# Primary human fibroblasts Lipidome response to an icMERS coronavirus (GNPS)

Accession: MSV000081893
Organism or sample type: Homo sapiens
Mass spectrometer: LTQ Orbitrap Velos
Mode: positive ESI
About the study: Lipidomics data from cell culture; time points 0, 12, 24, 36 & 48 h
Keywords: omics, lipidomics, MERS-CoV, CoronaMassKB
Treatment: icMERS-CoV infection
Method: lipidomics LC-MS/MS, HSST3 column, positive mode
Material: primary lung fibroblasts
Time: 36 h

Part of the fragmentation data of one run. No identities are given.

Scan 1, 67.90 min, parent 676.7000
| M/Z | Relative (%) |
| ---: | ---: |
| 364.2290 | 3 |
| 365.4463 | 3 |
| 366.3623 | 3 |
| 408.4756 | 3 |
| 422.5078 | 3 |
| 603.6978 | 9 |
| 604.7441 | 12 |
| 616.5718 | 7 |
| 618.7020 | 8 |
| 620.7774 | 8 |
| 640.8232 | 7 |
| 641.7623 | 13 |
| 643.7801 | 5 |
| 644.7721 | 22 |
| 648.8535 | 7 |
| 658.0182 | 12 |
| 658.7904 | 93 |
| 659.7475 | 100 |

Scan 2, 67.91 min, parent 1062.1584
| M/Z | Relative (%) |
| ---: | ---: |
| 254.2833 | 1 |
| 268.2991 | 10 |
| 272.2943 | 1 |
| 282.3147 | 9 |
| 296.3303 | 18 |
| 300.3250 | 2 |
| 324.3619 | 1 |
| 506.5640 | 5 |
| 510.5600 | 1 |
| 520.5801 | 6 |
| 524.5745 | 95 |
| 538.5901 | 100 |
| 552.6080 | 1 |

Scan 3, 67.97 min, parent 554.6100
| M/Z | Relative (%) |
| ---: | ---: |
| 535.9262 | 100 |
| 536.8620 | 4 |

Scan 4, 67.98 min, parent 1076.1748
| M/Z | Relative (%) |
| ---: | ---: |
| 268.2993 | 3 |
| 296.3305 | 6 |
| 506.5650 | 2 |
| 524.5749 | 99 |
| 525.5787 | 24 |
| 534.5953 | 2 |
| 538.5905 | 13 |
| 539.5945 | 3 |
| 552.6063 | 100 |
| 553.6097 | 26 |

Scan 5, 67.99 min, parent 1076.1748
| M/Z | Relative (%) |
| ---: | ---: |
| 524.7493 | 94 |
| 525.7324 | 3 |
| 538.7419 | 11 |
| 552.1592 | 4 |
| 552.7627 | 100 |
| 553.5316 | 4 |

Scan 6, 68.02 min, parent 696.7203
| M/Z | Relative (%) |
| ---: | ---: |
| 311.3810 | 7 |
| 352.4285 | 13 |
| 394.4768 | 22 |
| 440.5169 | 59 |
| 468.5590 | 9 |
| 550.7171 | 7 |
| 551.7110 | 11 |
| 564.7103 | 19 |
| 565.7522 | 36 |
| 583.6893 | 7 |
| 631.8666 | 8 |
| 633.8120 | 7 |
| 636.7755 | 8 |
| 638.8010 | 12 |
| 661.8656 | 10 |
| 677.8426 | 23 |
| 678.8386 | 100 |
| 679.7208 | 29 |

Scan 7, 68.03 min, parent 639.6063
| M/Z | Relative (%) |
| ---: | ---: |
| 145.0346 | 5 |
| 158.0390 | 6 |
| 173.0477 | 25 |
| 201.0629 | 100 |
| 219.1479 | 10 |
| 243.1506 | 6 |
| 583.5624 | 5 |
| 603.6661 | 7 |
| 604.6616 | 12 |
| 620.8099 | 19 |
| 621.7438 | 68 |
| 622.7173 | 23 |

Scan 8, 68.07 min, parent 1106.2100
| M/Z | Relative (%) |
| ---: | ---: |
| 296.3297 | 4 |
| 297.3340 | 3 |
| 535.6010 | 1 |
| 552.6058 | 53 |
| 553.6092 | 100 |
| 554.6125 | 50 |

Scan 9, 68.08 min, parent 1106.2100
| M/Z | Relative (%) |
| ---: | ---: |
| 552.8610 | 55 |
| 553.7510 | 100 |
| 554.6729 | 49 |
| 555.5018 | 2 |

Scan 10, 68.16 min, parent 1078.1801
| M/Z | Relative (%) |
| ---: | ---: |
| 268.2995 | 2 |
| 269.3024 | 1 |
| 296.3302 | 5 |
| 297.3339 | 4 |
| 298.3370 | 1 |
| 473.3492 | 2 |
| 507.5674 | 1 |
| 524.5749 | 50 |
| 525.5786 | 98 |
| 526.5820 | 46 |
| 535.5977 | 2 |
| 552.6064 | 47 |
| 553.6096 | 100 |
| 554.6129 | 54 |

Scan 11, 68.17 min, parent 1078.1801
| M/Z | Relative (%) |
| ---: | ---: |
| 473.4474 | 2 |
| 524.7090 | 52 |
| 525.6842 | 86 |
| 526.6451 | 37 |
| 527.2460 | 2 |
| 552.7241 | 53 |
| 553.6963 | 100 |
| 554.6730 | 48 |
| 555.4181 | 1 |

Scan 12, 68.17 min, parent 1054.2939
| M/Z | Relative (%) |
| ---: | ---: |
| 149.0444 | 94 |
| 167.0551 | 26 |
| 221.0835 | 74 |
| 225.0421 | 73 |
| 239.0941 | 45 |
| 266.9981 | 11 |
| 281.0504 | 60 |
| 285.0089 | 72 |
| 299.0610 | 100 |
| 324.9852 | 7 |
| 326.9649 | 7 |
| 341.0170 | 35 |
| 344.9751 | 30 |
| 355.0688 | 57 |
| 359.0277 | 66 |
| 400.9840 | 18 |
| 415.0355 | 18 |
| 418.9934 | 13 |

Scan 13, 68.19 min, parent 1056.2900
| M/Z | Relative (%) |
| ---: | ---: |
| 149.0443 | 92 |
| 167.0550 | 26 |
| 221.0834 | 87 |
| 225.0421 | 80 |
| 239.0941 | 49 |
| 281.0503 | 51 |
| 285.0089 | 43 |
| 299.0609 | 100 |
| 300.0604 | 30 |
| 301.0582 | 24 |
| 341.0170 | 30 |
| 355.0688 | 96 |
| 356.0692 | 48 |
| 357.0663 | 40 |
| 359.0276 | 67 |
| 360.0273 | 28 |
| 361.0246 | 27 |
| 415.0353 | 27 |

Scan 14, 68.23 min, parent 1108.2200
| M/Z | Relative (%) |
| ---: | ---: |
| 296.3306 | 3 |
| 297.3340 | 5 |
| 298.3372 | 2 |
| 535.5991 | 2 |
| 536.6030 | 2 |
| 552.6067 | 16 |
| 553.6094 | 70 |
| 554.6129 | 100 |
| 555.6161 | 68 |
| 556.6183 | 18 |

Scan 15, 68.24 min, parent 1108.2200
| M/Z | Relative (%) |
| ---: | ---: |
| 552.7858 | 17 |
| 553.7821 | 69 |
| 554.7437 | 100 |
| 555.6968 | 67 |
| 556.7073 | 19 |

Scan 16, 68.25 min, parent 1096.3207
| M/Z | Relative (%) |
| ---: | ---: |
| 464.4536 | 53 |
| 487.4380 | 39 |
| 488.5092 | 22 |
| 492.4317 | 16 |
| 605.7379 | 21 |
| 633.0072 | 18 |
| 633.7560 | 94 |
| 634.6437 | 24 |
| 712.6738 | 35 |
| 713.6815 | 25 |
| 786.7205 | 31 |
| 830.8853 | 18 |
| 1037.1066 | 17 |
| 1038.0887 | 22 |
| 1039.2191 | 15 |
| 1061.0996 | 14 |
| 1079.1414 | 100 |
| 1080.0908 | 62 |

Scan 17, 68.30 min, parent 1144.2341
| M/Z | Relative (%) |
| ---: | ---: |
| 517.5751 | 5 |
| 539.5252 | 7 |
| 552.6954 | 31 |
| 557.5098 | 7 |
| 561.5092 | 6 |
| 566.5493 | 6 |
| 591.6434 | 8 |
| 592.8170 | 100 |
| 759.7732 | 19 |
| 782.6975 | 4 |
| 891.8087 | 12 |
| 892.8148 | 6 |
| 1046.2222 | 6 |
| 1070.2081 | 6 |
| 1084.1505 | 13 |
| 1112.0869 | 7 |
| 1125.6331 | 5 |
| 1126.2435 | 31 |

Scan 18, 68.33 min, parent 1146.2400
| M/Z | Relative (%) |
| ---: | ---: |
| 519.5469 | 2 |
| 538.6817 | 1 |
| 552.7289 | 36 |
| 553.7186 | 2 |
| 554.4948 | 1 |
| 592.8220 | 2 |
| 593.7622 | 3 |
| 594.7861 | 100 |
| 595.7416 | 2 |
| 608.8813 | 3 |
| 622.7988 | 2 |
| 679.8754 | 1 |
| 759.7720 | 11 |
| 761.6162 | 1 |
| 893.7745 | 1 |
| 1086.0283 | 2 |
| 1114.1378 | 4 |
| 1128.1243 | 11 |

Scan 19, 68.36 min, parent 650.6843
| M/Z | Relative (%) |
| ---: | ---: |
| 295.3308 | 19 |
| 323.3626 | 20 |
| 326.3974 | 6 |
| 328.3521 | 5 |
| 384.4038 | 3 |
| 590.5723 | 4 |
| 591.6978 | 3 |
| 592.7515 | 100 |
| 593.4725 | 5 |
| 594.4749 | 5 |
| 604.7861 | 5 |
| 614.6647 | 5 |
| 615.7450 | 11 |
| 621.9178 | 4 |
| 622.8589 | 4 |
| 631.9987 | 10 |
| 632.7739 | 88 |
| 633.7897 | 28 |

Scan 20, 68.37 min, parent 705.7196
| M/Z | Relative (%) |
| ---: | ---: |
| 184.0468 | 14 |
| 393.4166 | 3 |
| 453.2780 | 3 |
| 564.7520 | 3 |
| 574.8256 | 25 |
| 579.4708 | 15 |
| 580.5063 | 3 |
| 645.5109 | 11 |
| 646.6280 | 4 |
| 647.7309 | 5 |
| 659.9030 | 4 |
| 669.8305 | 10 |
| 670.8278 | 5 |
| 673.8804 | 4 |
| 677.9630 | 3 |
| 686.9213 | 24 |
| 687.8885 | 100 |
| 688.7628 | 20 |

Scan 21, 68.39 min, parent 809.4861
| M/Z | Relative (%) |
| ---: | ---: |
| 95.0851 | 6 |
| 97.1009 | 4 |
| 109.1009 | 4 |
| 111.1167 | 3 |
| 123.0806 | 1 |
| 123.1157 | 3 |
| 124.9994 | 1 |
| 137.1325 | 1 |
| 146.9812 | 8 |
| 183.9588 | 1 |
| 184.0727 | 100 |
| 185.0761 | 11 |
| 290.8568 | 1 |
| 340.0037 | 6 |
| 457.2852 | 1 |
| 604.5377 | 2 |
| 626.5822 | 12 |
| 750.5816 | 5 |

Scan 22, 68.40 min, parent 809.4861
| M/Z | Relative (%) |
| ---: | ---: |
| 184.0943 | 9 |
| 340.0229 | 14 |
| 361.4260 | 2 |
| 435.4605 | 100 |
| 539.5671 | 2 |
| 552.8820 | 3 |
| 625.6780 | 2 |
| 626.6777 | 5 |
| 749.6597 | 11 |
| 750.6781 | 49 |
| 751.8060 | 3 |
| 752.9590 | 3 |
| 753.7916 | 6 |
| 765.7095 | 2 |
| 781.9318 | 3 |
| 791.2875 | 14 |
| 791.9861 | 23 |
| 792.6270 | 18 |

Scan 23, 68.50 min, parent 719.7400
| M/Z | Relative (%) |
| ---: | ---: |
| 184.0360 | 10 |
| 577.6821 | 6 |
| 578.6023 | 52 |
| 658.9438 | 4 |
| 659.7301 | 12 |
| 660.7765 | 7 |
| 661.7229 | 6 |
| 662.7075 | 7 |
| 663.7886 | 13 |
| 674.9598 | 4 |
| 683.7325 | 14 |
| 684.7638 | 6 |
| 685.8809 | 4 |
| 687.7867 | 4 |
| 691.8364 | 4 |
| 700.9122 | 26 |
| 701.8378 | 100 |
| 702.8024 | 27 |

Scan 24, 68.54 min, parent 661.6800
| M/Z | Relative (%) |
| ---: | ---: |
| 265.3042 | 3 |
| 339.3701 | 3 |
| 409.5020 | 2 |
| 549.6459 | 2 |
| 577.7979 | 3 |
| 585.8458 | 3 |
| 587.7729 | 3 |
| 601.7485 | 7 |
| 603.7338 | 9 |
| 604.8792 | 3 |
| 605.6887 | 6 |
| 611.7443 | 4 |
| 619.7775 | 7 |
| 625.7601 | 18 |
| 629.7753 | 6 |
| 643.0229 | 9 |
| 643.7924 | 100 |
| 644.7008 | 12 |

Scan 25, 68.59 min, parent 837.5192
| M/Z | Relative (%) |
| ---: | ---: |
| 333.3817 | 1 |
| 339.9782 | 12 |
| 347.3948 | 2 |
| 445.5276 | 59 |
| 463.4826 | 100 |
| 464.1711 | 2 |
| 777.7352 | 2 |
| 778.7933 | 16 |
| 780.8787 | 2 |
| 818.9351 | 2 |
| 820.3611 | 23 |

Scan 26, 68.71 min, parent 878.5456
| M/Z | Relative (%) |
| ---: | ---: |
| 184.0427 | 38 |
| 283.2863 | 20 |
| 523.6573 | 9 |
| 595.6932 | 20 |
| 596.6504 | 18 |
| 597.6119 | 50 |
| 598.6058 | 36 |
| 599.6643 | 10 |
| 604.7545 | 18 |
| 695.7311 | 11 |
| 737.8788 | 16 |
| 818.9545 | 13 |
| 819.8665 | 11 |
| 821.1167 | 10 |
| 846.9166 | 10 |
| 860.0649 | 49 |
| 860.9030 | 100 |
| 861.9043 | 28 |

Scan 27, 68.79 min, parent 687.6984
| M/Z | Relative (%) |
| ---: | ---: |
| 393.4525 | 9 |
| 421.4518 | 9 |
| 435.4890 | 10 |
| 449.5234 | 10 |
| 463.5089 | 10 |
| 477.4857 | 11 |
| 491.4891 | 9 |
| 505.5870 | 10 |
| 519.5917 | 11 |
| 547.6722 | 10 |
| 554.7271 | 13 |
| 555.7209 | 23 |
| 556.7330 | 9 |
| 561.6077 | 10 |
| 603.6789 | 10 |
| 651.7523 | 11 |
| 668.9785 | 9 |
| 669.8190 | 100 |

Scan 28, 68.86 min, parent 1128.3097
| M/Z | Relative (%) |
| ---: | ---: |
| 281.1312 | 44 |
| 282.1039 | 9 |
| 341.1573 | 36 |
| 342.0560 | 22 |
| 355.0879 | 100 |
| 356.0797 | 54 |
| 429.1543 | 97 |
| 430.1816 | 70 |
| 503.2441 | 36 |
| 504.1773 | 28 |
| 552.7145 | 22 |
| 553.7764 | 21 |
| 577.0555 | 16 |
| 577.9603 | 23 |
| 1070.1506 | 8 |
| 1096.4460 | 9 |
| 1111.1669 | 24 |
| 1112.3927 | 30 |

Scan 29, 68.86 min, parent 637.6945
| M/Z | Relative (%) |
| ---: | ---: |
| 259.3181 | 17 |
| 544.7118 | 12 |
| 562.8248 | 6 |
| 567.8256 | 5 |
| 572.8049 | 4 |
| 573.8076 | 4 |
| 581.3994 | 54 |
| 582.4590 | 6 |
| 591.0165 | 12 |
| 591.7742 | 100 |
| 593.8304 | 4 |
| 602.7876 | 10 |
| 603.7972 | 5 |
| 609.7943 | 5 |
| 619.0961 | 21 |
| 619.8492 | 66 |
| 620.8063 | 78 |
| 629.1594 | 4 |

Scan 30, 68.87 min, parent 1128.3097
| M/Z | Relative (%) |
| ---: | ---: |
| 249.1303 | 4 |
| 251.1232 | 5 |
| 266.9662 | 12 |
| 281.1041 | 26 |
| 325.0992 | 10 |
| 327.1094 | 5 |
| 341.1558 | 34 |
| 355.1265 | 100 |
| 415.1422 | 4 |
| 429.1620 | 95 |
| 503.1717 | 21 |
| 552.7042 | 22 |
| 576.5705 | 30 |
| 577.1816 | 6 |
| 1068.3108 | 4 |
| 1095.2711 | 10 |
| 1110.0234 | 13 |
| 1111.3088 | 30 |

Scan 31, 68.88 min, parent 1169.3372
| M/Z | Relative (%) |
| ---: | ---: |
| 542.6362 | 29 |
| 568.5629 | 24 |
| 586.7222 | 21 |
| 594.6511 | 32 |
| 608.4028 | 41 |
| 617.9515 | 27 |
| 775.8300 | 27 |
| 842.8260 | 21 |
| 845.6708 | 31 |
| 919.8993 | 34 |
| 1037.2416 | 45 |
| 1068.1741 | 51 |
| 1098.1724 | 25 |
| 1100.1903 | 20 |
| 1110.3690 | 21 |
| 1126.9326 | 31 |
| 1150.7950 | 23 |
| 1152.2557 | 100 |

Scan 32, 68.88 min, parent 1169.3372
| M/Z | Relative (%) |
| ---: | ---: |
| 265.2768 | 14 |
| 481.8695 | 12 |
| 546.5580 | 20 |
| 557.5758 | 21 |
| 563.6460 | 14 |
| 567.4095 | 15 |
| 593.3715 | 14 |
| 826.0317 | 12 |
| 831.8671 | 37 |
| 983.2122 | 20 |
| 1036.9929 | 18 |
| 1052.0432 | 22 |
| 1058.1654 | 16 |
| 1106.4316 | 12 |
| 1109.1249 | 25 |
| 1128.1359 | 16 |
| 1151.3872 | 100 |
| 1152.6418 | 71 |

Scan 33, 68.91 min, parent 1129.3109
| M/Z | Relative (%) |
| ---: | ---: |
| 281.0997 | 7 |
| 341.1769 | 3 |
| 355.1341 | 13 |
| 356.1784 | 11 |
| 357.1260 | 11 |
| 358.2065 | 6 |
| 429.2697 | 15 |
| 430.2134 | 9 |
| 431.2032 | 10 |
| 432.1198 | 5 |
| 503.2851 | 3 |
| 505.2050 | 3 |
| 552.7079 | 96 |
| 553.6877 | 87 |
| 578.6945 | 94 |
| 579.7493 | 100 |
| 1113.3499 | 6 |
| 1114.4896 | 4 |

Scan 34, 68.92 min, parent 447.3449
| M/Z | Relative (%) |
| ---: | ---: |
| 85.0982 | 16 |
| 99.0773 | 15 |
| 141.1163 | 62 |
| 141.8731 | 2 |
| 148.9888 | 5 |
| 167.1004 | 1 |
| 289.2307 | 100 |
| 307.1906 | 33 |
| 307.7968 | 1 |
| 429.4882 | 5 |
| 431.1143 | 9 |

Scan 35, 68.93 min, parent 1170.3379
| M/Z | Relative (%) |
| ---: | ---: |
| 329.2174 | 15 |
| 399.3412 | 14 |
| 415.0173 | 23 |
| 516.7019 | 18 |
| 558.7485 | 14 |
| 559.5359 | 17 |
| 561.5822 | 29 |
| 609.4570 | 16 |
| 620.8131 | 93 |
| 726.6876 | 23 |
| 810.7697 | 14 |
| 862.6071 | 14 |
| 919.8303 | 87 |
| 1031.1818 | 16 |
| 1112.0712 | 33 |
| 1112.8462 | 32 |
| 1140.3226 | 47 |
| 1154.3320 | 100 |

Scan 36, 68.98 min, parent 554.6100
| M/Z | Relative (%) |
| ---: | ---: |
| 535.8918 | 100 |
| 537.0818 | 4 |

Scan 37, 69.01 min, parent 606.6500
| M/Z | Relative (%) |
| ---: | ---: |
| 284.3170 | 80 |
| 284.9274 | 4 |
| 298.3480 | 3 |
| 300.3756 | 31 |
| 312.3735 | 5 |
| 338.3998 | 4 |
| 340.3981 | 100 |
| 341.0580 | 6 |
| 356.4234 | 33 |
| 587.8033 | 4 |
| 588.7622 | 24 |
| 589.7562 | 9 |

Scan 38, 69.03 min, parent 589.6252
| M/Z | Relative (%) |
| ---: | ---: |
| 151.0729 | 11 |
| 165.1582 | 6 |
| 193.1635 | 9 |
| 309.3291 | 7 |
| 323.3562 | 8 |
| 351.4320 | 8 |
| 365.3972 | 11 |
| 379.4203 | 10 |
| 393.4561 | 12 |
| 421.4898 | 13 |
| 435.5188 | 12 |
| 477.5786 | 14 |
| 487.5570 | 7 |
| 505.5815 | 13 |
| 519.6172 | 12 |
| 533.6385 | 7 |
| 571.7041 | 100 |
| 572.6378 | 10 |

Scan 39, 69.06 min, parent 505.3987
| M/Z | Relative (%) |
| ---: | ---: |
| 123.0994 | 4 |
| 151.1217 | 4 |
| 193.2418 | 4 |
| 253.1933 | 6 |
| 281.2426 | 14 |
| 282.1378 | 4 |
| 283.1537 | 7 |
| 319.3114 | 4 |
| 337.3919 | 6 |
| 417.1958 | 6 |
| 447.3951 | 11 |
| 449.4929 | 6 |
| 470.3453 | 3 |
| 486.4803 | 6 |
| 487.5491 | 100 |
| 488.4495 | 13 |
| 489.2051 | 6 |
| 496.7591 | 7 |

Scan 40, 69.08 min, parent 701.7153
| M/Z | Relative (%) |
| ---: | ---: |
| 309.2750 | 8 |
| 323.3399 | 7 |
| 351.3772 | 8 |
| 365.3998 | 7 |
| 379.4116 | 7 |
| 393.4332 | 7 |
| 407.4535 | 9 |
| 421.4940 | 6 |
| 435.4789 | 7 |
| 491.5387 | 7 |
| 533.5912 | 6 |
| 643.7516 | 7 |
| 645.8007 | 6 |
| 655.8162 | 6 |
| 665.8527 | 7 |
| 682.8976 | 8 |
| 683.8156 | 100 |
| 684.7677 | 7 |

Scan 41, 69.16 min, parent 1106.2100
| M/Z | Relative (%) |
| ---: | ---: |
| 296.3297 | 3 |
| 297.3334 | 2 |
| 535.6014 | 2 |
| 552.6057 | 50 |
| 553.6091 | 100 |
| 554.6123 | 52 |

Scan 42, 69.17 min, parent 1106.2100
| M/Z | Relative (%) |
| ---: | ---: |
| 552.7321 | 51 |
| 553.6997 | 100 |
| 554.6783 | 52 |
| 555.6041 | 1 |

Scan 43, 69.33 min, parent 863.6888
| M/Z | Relative (%) |
| ---: | ---: |
| 197.0320 | 100 |
| 489.5352 | 13 |
| 611.5980 | 17 |
| 653.6630 | 27 |
| 665.7792 | 14 |
| 667.7609 | 38 |
| 679.7056 | 23 |
| 713.7286 | 20 |
| 739.7318 | 19 |
| 767.7372 | 16 |
| 781.7479 | 33 |
| 793.8347 | 15 |
| 807.7286 | 20 |
| 831.7888 | 69 |
| 832.8527 | 22 |
| 845.2133 | 21 |
| 845.8986 | 62 |
| 846.7411 | 13 |

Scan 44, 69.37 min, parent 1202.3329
| M/Z | Relative (%) |
| ---: | ---: |
| 267.1135 | 11 |
| 281.0438 | 63 |
| 282.0711 | 26 |
| 325.1309 | 19 |
| 341.1414 | 46 |
| 342.0923 | 19 |
| 355.1169 | 98 |
| 356.1558 | 32 |
| 429.1163 | 100 |
| 430.1660 | 89 |
| 503.2449 | 76 |
| 504.2527 | 40 |
| 596.6360 | 11 |
| 650.8028 | 48 |
| 651.8561 | 39 |
| 1170.1359 | 25 |
| 1185.4165 | 41 |
| 1186.4558 | 33 |

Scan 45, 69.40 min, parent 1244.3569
| M/Z | Relative (%) |
| ---: | ---: |
| 460.5117 | 20 |
| 632.8726 | 20 |
| 635.6384 | 29 |
| 641.8575 | 31 |
| 642.5876 | 100 |
| 662.6407 | 28 |
| 664.8066 | 25 |
| 682.8612 | 22 |
| 714.0284 | 22 |
| 748.5299 | 23 |
| 925.7980 | 20 |
| 955.0375 | 21 |
| 1036.2928 | 21 |
| 1203.3806 | 29 |
| 1213.1055 | 47 |
| 1227.3596 | 37 |
| 1228.1760 | 24 |
| 1229.2155 | 54 |

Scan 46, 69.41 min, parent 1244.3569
| M/Z | Relative (%) |
| ---: | ---: |
| 475.4412 | 14 |
| 616.5093 | 24 |
| 617.6760 | 18 |
| 627.5890 | 18 |
| 639.7502 | 14 |
| 641.7250 | 44 |
| 661.1683 | 23 |
| 664.9107 | 10 |
| 672.9380 | 13 |
| 679.0128 | 11 |
| 692.8068 | 11 |
| 694.4355 | 10 |
| 1028.0758 | 12 |
| 1112.2124 | 14 |
| 1170.0066 | 14 |
| 1226.4004 | 29 |
| 1227.0155 | 13 |
| 1244.3489 | 100 |

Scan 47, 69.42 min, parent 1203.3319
| M/Z | Relative (%) |
| ---: | ---: |
| 281.1612 | 79 |
| 282.1661 | 47 |
| 283.1222 | 29 |
| 325.0441 | 24 |
| 341.1164 | 29 |
| 355.1838 | 86 |
| 356.0962 | 50 |
| 357.1131 | 36 |
| 429.1578 | 90 |
| 430.2041 | 93 |
| 431.1446 | 100 |
| 432.2020 | 32 |
| 503.2369 | 52 |
| 504.2531 | 41 |
| 505.2733 | 48 |
| 1172.4288 | 35 |
| 1187.4873 | 39 |
| 1188.5591 | 44 |

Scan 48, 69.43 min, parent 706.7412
| M/Z | Relative (%) |
| ---: | ---: |
| 95.0855 | 4 |
| 97.1010 | 3 |
| 107.0858 | 1 |
| 109.1010 | 4 |
| 111.1160 | 2 |
| 123.1164 | 5 |
| 125.0001 | 2 |
| 130.0858 | 1 |
| 140.1429 | 1 |
| 184.0728 | 100 |
| 351.3603 | 2 |
| 366.3810 | 1 |
| 394.4043 | 1 |
| 622.6815 | 4 |
| 632.7020 | 4 |
| 687.7061 | 1 |
| 688.7341 | 6 |
| 706.7443 | 71 |

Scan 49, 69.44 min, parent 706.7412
| M/Z | Relative (%) |
| ---: | ---: |
| 167.1554 | 1 |
| 184.0802 | 5 |
| 310.3099 | 1 |
| 549.8401 | 1 |
| 580.6320 | 2 |
| 613.9001 | 1 |
| 622.9369 | 3 |
| 632.8646 | 4 |
| 646.8516 | 2 |
| 648.7479 | 2 |
| 653.7992 | 12 |
| 671.1841 | 7 |
| 671.8662 | 100 |
| 672.8618 | 2 |
| 674.8390 | 1 |
| 687.8608 | 4 |
| 688.8888 | 22 |
| 689.8513 | 36 |

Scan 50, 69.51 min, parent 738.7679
| M/Z | Relative (%) |
| ---: | ---: |
| 378.3467 | 13 |
| 597.7377 | 6 |
| 606.8619 | 10 |
| 607.8096 | 34 |
| 613.8708 | 6 |
| 631.5583 | 7 |
| 650.8630 | 10 |
| 655.9596 | 8 |
| 666.7736 | 7 |
| 673.9702 | 17 |
| 680.8217 | 20 |
| 681.7911 | 10 |
| 682.7974 | 10 |
| 687.9628 | 6 |
| 703.8362 | 15 |
| 720.0614 | 14 |
| 720.8641 | 100 |
| 721.8108 | 22 |

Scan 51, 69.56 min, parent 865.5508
| M/Z | Relative (%) |
| ---: | ---: |
| 197.1943 | 2 |
| 340.0375 | 10 |
| 377.4529 | 1 |
| 472.8704 | 3 |
| 489.7974 | 1 |
| 491.5821 | 100 |
| 492.6502 | 1 |
| 508.6845 | 1 |
| 552.7312 | 3 |
| 680.6963 | 2 |
| 805.8082 | 2 |
| 806.8324 | 9 |
| 808.9418 | 2 |
| 809.8583 | 1 |
| 833.7684 | 1 |
| 846.8267 | 5 |
| 847.9604 | 14 |
| 848.6714 | 10 |

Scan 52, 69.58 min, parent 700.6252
| M/Z | Relative (%) |
| ---: | ---: |
| 518.6776 | 6 |
| 537.6568 | 6 |
| 553.8202 | 6 |
| 554.8459 | 7 |
| 555.8173 | 6 |
| 567.7972 | 12 |
| 568.7825 | 26 |
| 569.7990 | 11 |
| 572.7842 | 11 |
| 640.7426 | 10 |
| 641.8940 | 6 |
| 642.7156 | 13 |
| 643.8322 | 7 |
| 665.7464 | 6 |
| 672.8983 | 6 |
| 681.9031 | 38 |
| 682.8495 | 96 |
| 683.7452 | 100 |

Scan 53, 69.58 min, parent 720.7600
| M/Z | Relative (%) |
| ---: | ---: |
| 95.0852 | 2 |
| 97.1011 | 3 |
| 109.1010 | 4 |
| 111.1165 | 2 |
| 123.1165 | 3 |
| 124.9998 | 3 |
| 155.1177 | 1 |
| 184.0727 | 100 |
| 185.0759 | 2 |
| 268.2967 | 1 |
| 340.3581 | 1 |
| 368.3897 | 1 |
| 701.7207 | 1 |
| 702.7454 | 6 |

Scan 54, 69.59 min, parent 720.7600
| M/Z | Relative (%) |
| ---: | ---: |
| 184.0635 | 10 |
| 255.2523 | 4 |
| 269.2873 | 4 |
| 311.3622 | 5 |
| 325.3729 | 5 |
| 339.4009 | 5 |
| 409.4622 | 5 |
| 423.5194 | 5 |
| 493.5669 | 4 |
| 579.7139 | 9 |
| 660.7772 | 6 |
| 662.7825 | 7 |
| 667.8990 | 4 |
| 684.6802 | 4 |
| 685.8256 | 34 |
| 701.9285 | 14 |
| 702.9767 | 64 |
| 703.8274 | 100 |

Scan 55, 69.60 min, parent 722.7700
| M/Z | Relative (%) |
| ---: | ---: |
| 364.2974 | 4 |
| 596.5167 | 3 |
| 643.8159 | 3 |
| 646.8856 | 4 |
| 647.8354 | 9 |
| 650.7505 | 3 |
| 659.7725 | 2 |
| 661.7675 | 2 |
| 662.7417 | 6 |
| 663.6852 | 3 |
| 664.7095 | 4 |
| 667.3698 | 4 |
| 669.8217 | 13 |
| 686.9794 | 5 |
| 687.8243 | 46 |
| 704.0565 | 12 |
| 704.9741 | 48 |
| 705.8058 | 100 |

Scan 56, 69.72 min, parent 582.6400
| M/Z | Relative (%) |
| ---: | ---: |
| 352.6503 | 2 |
| 353.6672 | 3 |
| 563.9584 | 40 |
| 564.9374 | 2 |
| 582.6426 | 100 |

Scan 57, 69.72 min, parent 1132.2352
| M/Z | Relative (%) |
| ---: | ---: |
| 296.3303 | 9 |
| 297.3340 | 2 |
| 324.3622 | 2 |
| 352.3919 | 1 |
| 534.5980 | 2 |
| 535.5992 | 1 |
| 552.6062 | 97 |
| 553.6094 | 99 |
| 562.6265 | 2 |
| 563.6327 | 2 |
| 567.6191 | 1 |
| 580.6376 | 95 |
| 581.6406 | 100 |

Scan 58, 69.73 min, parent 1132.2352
| M/Z | Relative (%) |
| ---: | ---: |
| 552.7714 | 90 |
| 553.7225 | 85 |
| 554.5347 | 3 |
| 580.7864 | 97 |
| 581.7249 | 100 |
| 582.5522 | 4 |

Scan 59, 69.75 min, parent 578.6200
| M/Z | Relative (%) |
| ---: | ---: |
| 560.7560 | 100 |
| 561.7197 | 53 |

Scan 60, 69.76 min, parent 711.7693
| M/Z | Relative (%) |
| ---: | ---: |
| 132.1382 | 23 |
| 268.2997 | 4 |
| 296.3309 | 7 |
| 324.3622 | 7 |
| 352.3933 | 4 |
| 562.6285 | 6 |
| 563.6316 | 1 |
| 580.6383 | 100 |
| 581.6419 | 23 |
